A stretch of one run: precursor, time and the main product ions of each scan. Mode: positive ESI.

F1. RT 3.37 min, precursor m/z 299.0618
MAIN PEAKS, over 25%: 299.0615 | OTHER PEAKS, up to 25%: 285.0277; 283.0287; 266.9976; 250.0042; 198.9892; 91.0578; 81.8973; 74.9154; 54.9723

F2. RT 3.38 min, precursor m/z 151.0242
MAIN PEAKS, over 25%: 151.0239; 123.0802 | OTHER PEAKS, up to 25%: 123.0447; 109.0653; 95.0859; 94.9025; 81.0704

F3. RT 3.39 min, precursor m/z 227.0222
MAIN PEAKS, over 25%: 210.9908; 190.9850; 90.9770; 86.0969; 82.0393

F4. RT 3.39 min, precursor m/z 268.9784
MAIN PEAKS, over 25%: 268.9778 | OTHER PEAKS, up to 25%: 263.3153; 247.1701; 224.2379

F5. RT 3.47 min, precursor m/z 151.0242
MAIN PEAKS, over 25%: 151.0239; 128.0186; 105.0699; 95.0859; 91.0575 | OTHER PEAKS, up to 25%: 123.0805; 109.1016; 109.0654; 91.0642; 81.0707

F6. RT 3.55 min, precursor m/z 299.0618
MAIN PEAKS, over 25%: 299.0617 | OTHER PEAKS, up to 25%: 285.0292; 283.0294; 281.0520; 222.8233

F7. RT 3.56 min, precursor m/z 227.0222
MAIN PEAKS, over 25%: 203.9390; 192.9796; 190.9853; 183.1165; 90.9771; 86.0968; 68.8905

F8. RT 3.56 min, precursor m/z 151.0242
MAIN PEAKS, over 25%: 151.0238; 117.9663; 105.0703; 95.0858; 81.0706 | OTHER PEAKS, up to 25%: 127.8787; 116.9661; 109.1016

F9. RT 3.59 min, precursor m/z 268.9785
MAIN PEAKS, over 25%: 268.9779 | OTHER PEAKS, up to 25%: 246.9500; 218.0545; 133.0515; 59.9128

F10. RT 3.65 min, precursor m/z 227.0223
MAIN PEAKS, over 25%: 227.0211; 224.9865; 90.9770; 86.0968

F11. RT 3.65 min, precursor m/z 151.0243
MAIN PEAKS, over 25%: 151.0245; 123.0806; 109.0655; 105.0705 | OTHER PEAKS, up to 25%: 141.1497; 112.0719; 91.0581; 67.0550

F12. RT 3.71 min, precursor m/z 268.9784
MAIN PEAKS, over 25%: 268.9778 | OTHER PEAKS, up to 25%: 222.4760; 222.4550; 193.9680; 104.7286; 53.1395

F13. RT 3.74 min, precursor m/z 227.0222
MAIN PEAKS, over 25%: 221.9052; 102.0928; 90.9770; 86.0968; 69.0705

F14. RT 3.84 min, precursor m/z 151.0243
MAIN PEAKS, over 25%: 151.0244; 109.0650; 105.0706; 95.0860 | OTHER PEAKS, up to 25%: 117.9664; 84.9834; 81.0704; 73.0477

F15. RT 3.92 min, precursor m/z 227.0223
MAIN PEAKS, over 25%: 216.8913; 210.9911; 203.9383; 187.0299; 157.8768; 119.0534; 89.9065; 86.0968

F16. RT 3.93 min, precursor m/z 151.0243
MAIN PEAKS, over 25%: 151.0244; 128.0196; 123.1167; 109.0649; 95.0859; 95.0497; 91.0581; 81.0706; 73.0475 | OTHER PEAKS, up to 25%: 84.9655

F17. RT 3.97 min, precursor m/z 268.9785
MAIN PEAKS, over 25%: 268.9781 | OTHER PEAKS, up to 25%: 224.2489; 224.2263; 53.9514

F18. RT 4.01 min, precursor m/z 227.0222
MAIN PEAKS, over 25%: 227.0187; 86.0971 | OTHER PEAKS, up to 25%: 203.9381; 196.8579; 158.0468; 137.1763; 90.9774

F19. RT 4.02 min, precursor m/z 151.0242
MAIN PEAKS, over 25%: 151.0236; 140.9825; 117.9660; 116.9659; 109.0648; 93.0546; 81.0703 | OTHER PEAKS, up to 25%: 123.0808; 122.9348; 109.1017

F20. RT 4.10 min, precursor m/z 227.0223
MAIN PEAKS, over 25%: 185.9279; 90.9771; 86.0967

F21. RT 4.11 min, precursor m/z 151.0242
MAIN PEAKS, over 25%: 151.0245; 123.0805; 109.0654; 95.0859; 91.0581; 53.9703 | OTHER PEAKS, up to 25%: 73.0472; 65.0363

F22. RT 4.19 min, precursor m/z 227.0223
MAIN PEAKS, over 25%: 227.0184; 86.0969 | OTHER PEAKS, up to 25%: 210.9911; 105.9392; 69.0703

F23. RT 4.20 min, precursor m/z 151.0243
MAIN PEAKS, over 25%: 151.0240; 128.0195; 123.0805; 117.9656; 109.0657; 81.0703 | OTHER PEAKS, up to 25%: 127.0925; 104.8959; 95.0863; 91.0568

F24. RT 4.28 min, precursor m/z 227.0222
MAIN PEAKS, over 25%: 211.2144; 90.9768; 86.0970

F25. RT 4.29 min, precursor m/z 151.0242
MAIN PEAKS, over 25%: 151.0241; 128.0196; 117.9659; 109.0650; 95.0858 | OTHER PEAKS, up to 25%: 123.0797; 105.0707; 91.0580; 86.0028

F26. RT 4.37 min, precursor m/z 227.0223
MAIN PEAKS, over 25%: 203.9384; 196.7723; 97.1017; 90.9772; 86.0968; 73.8848; 69.0708

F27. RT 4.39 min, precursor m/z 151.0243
MAIN PEAKS, over 25%: 151.0243; 109.0648; 95.0856; 95.0494; 81.0703; 75.0441 | OTHER PEAKS, up to 25%: 117.9666; 113.8426; 67.0546; 60.9485

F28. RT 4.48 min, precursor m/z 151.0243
MAIN PEAKS, over 25%: 151.0247; 117.9660 | OTHER PEAKS, up to 25%: 128.0189; 123.0814; 109.0654; 105.0694; 67.0548

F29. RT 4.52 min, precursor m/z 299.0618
MAIN PEAKS, over 25%: 299.0614 | OTHER PEAKS, up to 25%: 285.0292; 283.0305; 73.0475

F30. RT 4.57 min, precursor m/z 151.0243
MAIN PEAKS, over 25%: 151.0237; 123.0807; 117.9667; 109.0658; 105.0704; 95.0864 | OTHER PEAKS, up to 25%: 107.9859; 91.0579; 81.0705; 73.0476

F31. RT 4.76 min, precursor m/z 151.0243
MAIN PEAKS, over 25%: 151.0239; 123.0805; 117.9659; 109.1017; 109.0651; 95.0859; 81.0703; 73.0476 | OTHER PEAKS, up to 25%: 128.0200; 105.0698

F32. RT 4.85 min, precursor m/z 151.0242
MAIN PEAKS, over 25%: 151.0246; 128.0194; 123.0809; 117.9667; 109.0651; 81.0701 | OTHER PEAKS, up to 25%: 55.8987

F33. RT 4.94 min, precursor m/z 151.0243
MAIN PEAKS, over 25%: 151.0240; 129.9019; 123.0800; 117.9671; 109.0650; 105.0702; 102.8958; 95.0856; 75.0266; 73.0468

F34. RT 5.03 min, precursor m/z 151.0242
MAIN PEAKS, over 25%: 151.0243; 128.0198; 123.0809; 117.9665; 109.0651; 95.0859 | OTHER PEAKS, up to 25%: 67.0549; 66.9375

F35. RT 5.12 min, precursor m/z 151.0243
MAIN PEAKS, over 25%: 151.0244; 128.0194; 123.0806; 117.9666; 109.0653; 81.0704; 67.0549 | OTHER PEAKS, up to 25%: 105.0706; 75.0266

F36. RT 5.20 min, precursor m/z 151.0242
MAIN PEAKS, over 25%: 151.0246; 109.0647; 107.0859; 105.0704; 95.0860; 95.0494; 81.0707 | OTHER PEAKS, up to 25%: 113.8698; 100.0248; 89.9185

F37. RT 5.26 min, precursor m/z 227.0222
MAIN PEAKS, over 25%: 227.0207; 213.2032; 90.9771; 86.0969; 77.9003

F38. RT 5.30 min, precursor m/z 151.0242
MAIN PEAKS, over 25%: 151.0244; 123.0812; 109.0656; 95.0856; 95.0495; 81.0703 | OTHER PEAKS, up to 25%: 93.0369; 91.0572

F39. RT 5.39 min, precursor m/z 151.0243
MAIN PEAKS, over 25%: 151.0243; 109.0650; 81.0705 | OTHER PEAKS, up to 25%: 140.0903; 135.9417; 105.0698; 93.0707

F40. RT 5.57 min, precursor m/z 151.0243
MAIN PEAKS, over 25%: 151.0242; 123.0805; 109.0645; 81.0705 | OTHER PEAKS, up to 25%: 125.8797; 75.0270; 70.9067

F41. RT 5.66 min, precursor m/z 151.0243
MAIN PEAKS, over 25%: 151.0240; 123.0811; 109.0651; 105.0708; 95.0860; 81.0704

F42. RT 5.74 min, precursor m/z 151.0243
MAIN PEAKS, over 25%: 151.0247; 109.0651 | OTHER PEAKS, up to 25%: 140.9826; 117.9663; 109.1015; 93.0712

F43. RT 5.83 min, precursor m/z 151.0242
MAIN PEAKS, over 25%: 151.0241; 123.0808; 117.9666; 109.0647; 105.0701 | OTHER PEAKS, up to 25%: 121.0731; 95.0854; 95.0490; 67.0544

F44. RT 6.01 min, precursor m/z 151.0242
MAIN PEAKS, over 25%: 151.0240; 109.0647; 95.0857; 81.0705 | OTHER PEAKS, up to 25%: 137.0399; 134.9760; 123.0807; 109.1010; 86.9924; 67.0549

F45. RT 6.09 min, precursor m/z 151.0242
MAIN PEAKS, over 25%: 151.0241; 123.0804; 116.9669; 109.1016; 109.0655; 105.0704; 95.0859; 79.0550 | OTHER PEAKS, up to 25%: 98.0233; 81.0705

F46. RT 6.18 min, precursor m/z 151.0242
MAIN PEAKS, over 25%: 151.0241; 133.0658; 128.0188; 123.0805; 109.1016; 109.0650; 107.0858; 95.0857; 81.0701; 67.0547

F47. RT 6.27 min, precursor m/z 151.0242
MAIN PEAKS, over 25%: 151.0241; 128.0202; 109.0652; 105.0702; 100.0249; 95.0855; 81.0705; 50.9906

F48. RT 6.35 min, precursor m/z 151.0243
MAIN PEAKS, over 25%: 151.0239; 128.0189; 109.0651; 105.0702; 95.0857; 93.0072; 81.0705; 67.0548 | OTHER PEAKS, up to 25%: 140.9830; 107.0860

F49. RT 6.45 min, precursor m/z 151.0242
MAIN PEAKS, over 25%: 151.0241; 128.1442; 123.0800; 117.9666; 109.1012; 109.0647; 100.0248; 95.0855; 93.0699; 81.0708

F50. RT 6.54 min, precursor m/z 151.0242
MAIN PEAKS, over 25%: 151.0238; 123.0805; 109.1014; 109.0651; 107.0858; 105.0702; 95.0858; 81.0703

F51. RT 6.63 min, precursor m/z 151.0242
MAIN PEAKS, over 25%: 151.0245; 128.0193; 109.0650; 105.0702; 95.0859; 95.0499; 93.0707; 81.0706; 70.9691; 51.9970

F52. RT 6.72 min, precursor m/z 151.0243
MAIN PEAKS, over 25%: 151.0244; 139.9711; 123.0811; 109.0650; 105.0700; 95.0862; 81.0702 | OTHER PEAKS, up to 25%: 111.9981; 79.8716; 59.9328

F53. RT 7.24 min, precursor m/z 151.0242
MAIN PEAKS, over 25%: 151.0243; 123.1171; 123.0808; 109.1018; 109.0648; 107.0855; 105.0704; 95.0859; 93.0702; 81.0705

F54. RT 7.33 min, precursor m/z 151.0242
MAIN PEAKS, over 25%: 151.0245; 133.0994; 128.0192; 109.0648; 95.0860; 81.0700 | OTHER PEAKS, up to 25%: 86.9937

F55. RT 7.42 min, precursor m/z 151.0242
MAIN PEAKS, over 25%: 151.0240; 128.0193; 123.0801; 118.0356; 109.0649; 107.0856; 95.0862; 81.0703 | OTHER PEAKS, up to 25%: 127.1319; 117.9663

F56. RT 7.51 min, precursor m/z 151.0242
MAIN PEAKS, over 25%: 151.0244; 128.0199; 109.0653; 107.0860; 95.0860; 95.0493; 93.0711 | OTHER PEAKS, up to 25%: 105.0709; 81.0703

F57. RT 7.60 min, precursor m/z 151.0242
MAIN PEAKS, over 25%: 151.0246; 123.0804; 109.1017; 109.0653; 100.0252; 81.0702 | OTHER PEAKS, up to 25%: 105.0702; 67.0549

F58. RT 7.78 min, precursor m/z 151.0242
MAIN PEAKS, over 25%: 151.0240; 109.0650; 81.0706 | OTHER PEAKS, up to 25%: 128.0190; 109.1016; 105.0706; 60.9327

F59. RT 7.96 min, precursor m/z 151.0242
MAIN PEAKS, over 25%: 151.0243; 109.0651; 105.0698; 95.0857; 81.0703 | OTHER PEAKS, up to 25%: 133.1015; 123.0807; 61.8922

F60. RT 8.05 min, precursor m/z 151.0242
MAIN PEAKS, over 25%: 151.0242; 128.0193; 123.0803; 109.1013; 109.0647; 95.0859; 81.0700 | OTHER PEAKS, up to 25%: 72.9206

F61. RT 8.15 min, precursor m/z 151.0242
MAIN PEAKS, over 25%: 151.0238; 128.0193; 109.0648; 95.0858 | OTHER PEAKS, up to 25%: 81.0705; 67.0548

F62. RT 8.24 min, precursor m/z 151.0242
MAIN PEAKS, over 25%: 151.0240; 109.0648; 95.0858; 93.0702 | OTHER PEAKS, up to 25%: 100.8537; 81.0703

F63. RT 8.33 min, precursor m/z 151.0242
MAIN PEAKS, over 25%: 151.0242; 124.9804; 123.0798; 109.1016; 109.0644; 107.0857; 105.0701; 95.0855; 81.0703

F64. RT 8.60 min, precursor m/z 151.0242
MAIN PEAKS, over 25%: 151.0242; 128.0193; 123.0442; 109.0651; 95.0858; 81.0700 | OTHER PEAKS, up to 25%: 116.9250

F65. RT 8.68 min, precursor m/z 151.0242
MAIN PEAKS, over 25%: 151.0244; 123.0810; 112.0919; 109.1014; 109.0652; 81.0706; 67.0548 | OTHER PEAKS, up to 25%: 91.0456; 72.9643

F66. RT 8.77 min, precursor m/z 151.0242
MAIN PEAKS, over 25%: 151.0240; 109.1014; 109.0650; 95.0855; 95.0499

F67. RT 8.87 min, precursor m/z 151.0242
MAIN PEAKS, over 25%: 151.0242; 128.0190; 123.0807; 109.1012; 109.0656; 107.0860; 95.0858; 95.0492; 81.0704; 63.9822

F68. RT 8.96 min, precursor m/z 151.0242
MAIN PEAKS, over 25%: 151.0240; 128.0187; 109.1013; 95.0858; 81.0701 | OTHER PEAKS, up to 25%: 117.9659; 105.0700

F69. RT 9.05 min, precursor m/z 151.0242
MAIN PEAKS, over 25%: 151.0246; 133.1018; 128.0192; 109.0655; 105.0695; 81.0706; 67.0550 | OTHER PEAKS, up to 25%: 93.0698

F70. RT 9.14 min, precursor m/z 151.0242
MAIN PEAKS, over 25%: 151.0248; 123.1174; 123.0810; 109.1018; 109.0648; 107.0858; 105.0706; 95.0861; 81.0706; 67.0552

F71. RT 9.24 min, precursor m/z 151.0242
MAIN PEAKS, over 25%: 151.0243; 128.0191; 123.0804; 109.1014; 109.0648; 102.8912; 95.0857; 93.0699; 81.0703; 67.0546

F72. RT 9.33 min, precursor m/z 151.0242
MAIN PEAKS, over 25%: 151.0245; 133.1012; 128.0207; 123.0806; 109.1023; 109.0653; 100.0246; 95.0861; 81.0703; 73.0476

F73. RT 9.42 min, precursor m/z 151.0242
MAIN PEAKS, over 25%: 151.0246; 133.1012; 131.0236; 128.0195; 123.0808; 109.1016; 109.0650; 95.0857; 81.0707

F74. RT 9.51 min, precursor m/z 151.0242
MAIN PEAKS, over 25%: 151.0244; 133.0635; 128.0191; 123.0806; 109.0650; 107.0854; 105.0704; 100.0248; 95.0858; 81.0703

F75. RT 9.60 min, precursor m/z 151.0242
MAIN PEAKS, over 25%: 151.0238; 133.1005; 128.0194; 109.0650; 100.0248; 95.0857; 81.0704; 67.0549; 66.0220; 57.0709

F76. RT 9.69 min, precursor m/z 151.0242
MAIN PEAKS, over 25%: 151.0246; 128.0195; 109.1016; 109.0651; 107.0863; 105.0700; 95.0861; 86.9927; 81.0705; 65.0636

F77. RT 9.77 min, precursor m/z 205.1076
MAIN PEAKS, over 25%: 171.0140 | OTHER PEAKS, up to 25%: 197.0662; 155.0193; 153.0036; 137.0085

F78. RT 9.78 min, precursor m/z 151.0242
MAIN PEAKS, over 25%: 151.0241; 128.0192; 123.1173; 123.0808; 109.0649; 95.0859; 95.0496; 93.0703; 81.0705; 67.0550

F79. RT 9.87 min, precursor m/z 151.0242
MAIN PEAKS, over 25%: 151.0248; 128.0195; 109.0650; 105.0698; 95.0860; 81.0703; 75.0442; 67.0546

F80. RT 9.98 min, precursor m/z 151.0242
MAIN PEAKS, over 25%: 151.0246; 128.0199; 109.1018; 105.0701; 100.0250; 95.0858; 67.0548

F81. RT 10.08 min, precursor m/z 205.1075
MAIN PEAKS, over 25%: 171.0139; 155.0190 | OTHER PEAKS, up to 25%: 197.0658; 153.0033; 137.0090

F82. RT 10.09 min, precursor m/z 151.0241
MAIN PEAKS, over 25%: 151.0237; 133.1017; 128.0199; 123.0809; 109.0652; 95.0858; 81.0705 | OTHER PEAKS, up to 25%: 140.1862; 109.1018; 91.0549

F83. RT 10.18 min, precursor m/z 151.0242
MAIN PEAKS, over 25%: 151.0244; 128.0195; 123.0811; 109.1015; 109.0649; 105.0706; 95.0859; 81.0706 | OTHER PEAKS, up to 25%: 93.0698; 82.0143

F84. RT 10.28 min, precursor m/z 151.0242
MAIN PEAKS, over 25%: 151.0243; 129.9605; 128.0196; 109.1018; 109.0650; 105.0710; 95.0861; 81.0703 | OTHER PEAKS, up to 25%: 86.9929

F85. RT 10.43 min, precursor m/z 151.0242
MAIN PEAKS, over 25%: 151.0242; 128.0195; 109.0652; 105.0698; 100.0248; 95.0859; 81.0703; 67.0549

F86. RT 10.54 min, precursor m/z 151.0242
MAIN PEAKS, over 25%: 151.0247; 109.0653; 105.0700; 95.0859; 93.0704; 81.0704; 67.0548 | OTHER PEAKS, up to 25%: 135.0098; 65.8839

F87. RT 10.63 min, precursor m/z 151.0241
MAIN PEAKS, over 25%: 151.0238; 131.9993; 128.0195; 123.0806; 109.1015; 109.0648; 105.0703; 95.0857; 81.0705; 67.0549

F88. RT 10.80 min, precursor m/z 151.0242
MAIN PEAKS, over 25%: 151.0243; 133.1013; 128.0196; 123.0807; 109.1013; 109.0654; 105.0703; 100.0246; 95.0861; 81.0703

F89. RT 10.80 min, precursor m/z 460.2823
MAIN PEAKS, over 25%: 74.0971 | OTHER PEAKS, up to 25%: 331.1312; 303.3181; 210.7770; 57.0706

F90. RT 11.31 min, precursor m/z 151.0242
MAIN PEAKS, over 25%: 151.0240; 128.0195; 123.0810; 109.1016; 109.0651; 105.0703; 100.0242; 95.0859; 81.0703; 67.0549

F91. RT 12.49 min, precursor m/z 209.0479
MAIN PEAKS, over 25%: 194.1083; 112.0020; 95.0861; 93.0709; 81.0704

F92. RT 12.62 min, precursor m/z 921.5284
MAIN PEAKS, over 25%: 643.2318; 625.2211; 593.1964; 565.2028; 537.2068 | OTHER PEAKS, up to 25%: 642.2159; 575.1857; 549.2029; 519.1926; 509.1740

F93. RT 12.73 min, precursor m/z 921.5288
MAIN PEAKS, over 25%: 643.2325; 625.2212; 565.2004; 537.2053 | OTHER PEAKS, up to 25%: 593.1898; 583.2087; 575.1854; 549.2020; 519.1904; 483.2156

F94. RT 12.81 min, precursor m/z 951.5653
MAIN PEAKS, over 25%: 951.5652 | OTHER PEAKS, up to 25%: 789.5011; 697.3372; 657.3412; 585.2246; 535.2853; 495.2933; 405.1379; 224.2783; 91.0396

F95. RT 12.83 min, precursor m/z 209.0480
MAIN PEAKS, over 25%: 209.0484; 176.1271; 69.0704; 55.0550

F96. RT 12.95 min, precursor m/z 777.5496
MAIN PEAKS, over 25%: 777.5483 | OTHER PEAKS, up to 25%: 523.3207; 497.3049; 495.2919; 221.9855; 135.1171; 95.0859; 91.0395; 74.0968; 67.0547

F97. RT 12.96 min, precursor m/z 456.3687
MAIN PEAKS, over 25%: 216.7887; 197.0663; 171.0139; 155.0190 | OTHER PEAKS, up to 25%: 303.3380; 216.7628; 153.0031

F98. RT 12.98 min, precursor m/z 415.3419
MAIN PEAKS, over 25%: 171.0139 | OTHER PEAKS, up to 25%: 197.0661; 155.0189; 153.0035; 137.0087

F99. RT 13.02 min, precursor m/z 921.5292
MAIN PEAKS, over 25%: 643.2292; 625.2209; 593.1979; 565.1975; 537.2054; 519.1933 | OTHER PEAKS, up to 25%: 642.2300; 583.2073; 549.2004; 509.1694

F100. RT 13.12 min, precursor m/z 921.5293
MAIN PEAKS, over 25%: 643.2335; 625.2215; 593.1940; 565.2010; 537.2048; 519.1961 | OTHER PEAKS, up to 25%: 642.2242; 583.2095; 549.2070; 219.0643

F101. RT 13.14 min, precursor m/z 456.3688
MAIN PEAKS, over 25%: 216.9544; 197.0669; 171.0139 | OTHER PEAKS, up to 25%: 437.8813; 410.7295; 303.3401; 303.3059; 163.9229; 155.0190; 153.0033

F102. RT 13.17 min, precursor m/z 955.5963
MAIN PEAKS, over 25%: 955.5943 | OTHER PEAKS, up to 25%: 952.5723; 793.5423; 699.3516; 659.3609; 497.3077; 303.3216; 216.7753; 216.7500; 97.0288

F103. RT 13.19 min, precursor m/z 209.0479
MAIN PEAKS, over 25%: 209.0476; 102.8548; 69.0705

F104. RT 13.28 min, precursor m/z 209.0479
MAIN PEAKS, over 25%: 203.9384; 148.8507; 106.1451; 84.9101; 68.0766; 52.9120

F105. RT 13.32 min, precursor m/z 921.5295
MAIN PEAKS, over 25%: 643.2324; 625.2212; 593.1943; 565.1981; 537.2057; 519.1946 | OTHER PEAKS, up to 25%: 583.2062; 575.1819; 549.2028; 217.7572

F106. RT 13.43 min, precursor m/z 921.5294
MAIN PEAKS, over 25%: 643.2319; 625.2205; 593.1962; 537.2046; 519.1948 | OTHER PEAKS, up to 25%: 575.1768; 565.2012; 555.2087; 549.1989; 303.3228

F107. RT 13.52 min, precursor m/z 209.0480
MAIN PEAKS, over 25%: 209.0468; 103.8790; 64.9317

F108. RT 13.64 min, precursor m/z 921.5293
MAIN PEAKS, over 25%: 643.2326; 625.2221; 565.2027; 537.2053 | OTHER PEAKS, up to 25%: 593.1973; 583.2070; 575.1834; 549.2051; 519.1938; 303.3264

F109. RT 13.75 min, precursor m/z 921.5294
MAIN PEAKS, over 25%: 643.2301; 625.2212; 593.1949; 565.2029; 537.2057 | OTHER PEAKS, up to 25%: 642.2213; 583.2112; 575.1832; 549.2070; 519.1938

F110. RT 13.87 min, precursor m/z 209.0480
MAIN PEAKS, over 25%: 209.0475; 171.0723; 97.9613; 52.9465

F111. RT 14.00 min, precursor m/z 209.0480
MAIN PEAKS, over 25%: 209.0486; 191.0454; 96.0039; 62.9669

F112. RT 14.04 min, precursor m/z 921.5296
MAIN PEAKS, over 25%: 643.2325; 625.2216; 593.1938; 565.2002 | OTHER PEAKS, up to 25%: 642.2178; 583.2081; 575.1810; 549.2049; 537.2056; 519.1942

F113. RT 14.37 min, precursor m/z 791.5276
MAIN PEAKS, over 25%: 791.5271 | OTHER PEAKS, up to 25%: 535.2870; 497.3064; 373.2465; 341.1174; 336.4000; 317.2087; 166.8706; 69.0707

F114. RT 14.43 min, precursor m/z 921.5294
MAIN PEAKS, over 25%: 643.2302; 625.2217; 593.1951; 565.1994; 537.2064 | OTHER PEAKS, up to 25%: 642.2222; 583.2071; 549.1993; 519.1943; 303.3310

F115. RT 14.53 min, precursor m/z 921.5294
MAIN PEAKS, over 25%: 643.2318; 625.2209; 593.1946; 565.1991; 537.2048; 519.1930 | OTHER PEAKS, up to 25%: 583.2138; 575.1842; 555.2129; 549.2054

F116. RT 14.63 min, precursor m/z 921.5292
MAIN PEAKS, over 25%: 643.2303; 625.2209; 593.1913; 565.2018; 537.2037 | OTHER PEAKS, up to 25%: 642.2239; 583.2086; 549.2095; 519.1917; 303.3254

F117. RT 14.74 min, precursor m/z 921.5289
MAIN PEAKS, over 25%: 643.2317; 625.2211; 593.1956; 565.1990; 537.2054; 519.1944 | OTHER PEAKS, up to 25%: 642.2202; 583.2089; 575.1813; 549.2015

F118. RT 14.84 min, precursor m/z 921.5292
MAIN PEAKS, over 25%: 643.2330; 625.2212; 565.1970 | OTHER PEAKS, up to 25%: 642.2226; 593.1898; 549.2031; 537.2037; 519.1914; 217.2381; 217.2112

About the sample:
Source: Phormidium molle SAG 26.99
Acquired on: Q Exactive HF
Preparation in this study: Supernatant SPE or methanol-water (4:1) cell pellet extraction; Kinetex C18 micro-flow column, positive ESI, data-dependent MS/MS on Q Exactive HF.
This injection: material: cell pellet; extract: methanol-water (4:1); method: C18 reverse phase, positive ESI, Q Exactive HF
Title: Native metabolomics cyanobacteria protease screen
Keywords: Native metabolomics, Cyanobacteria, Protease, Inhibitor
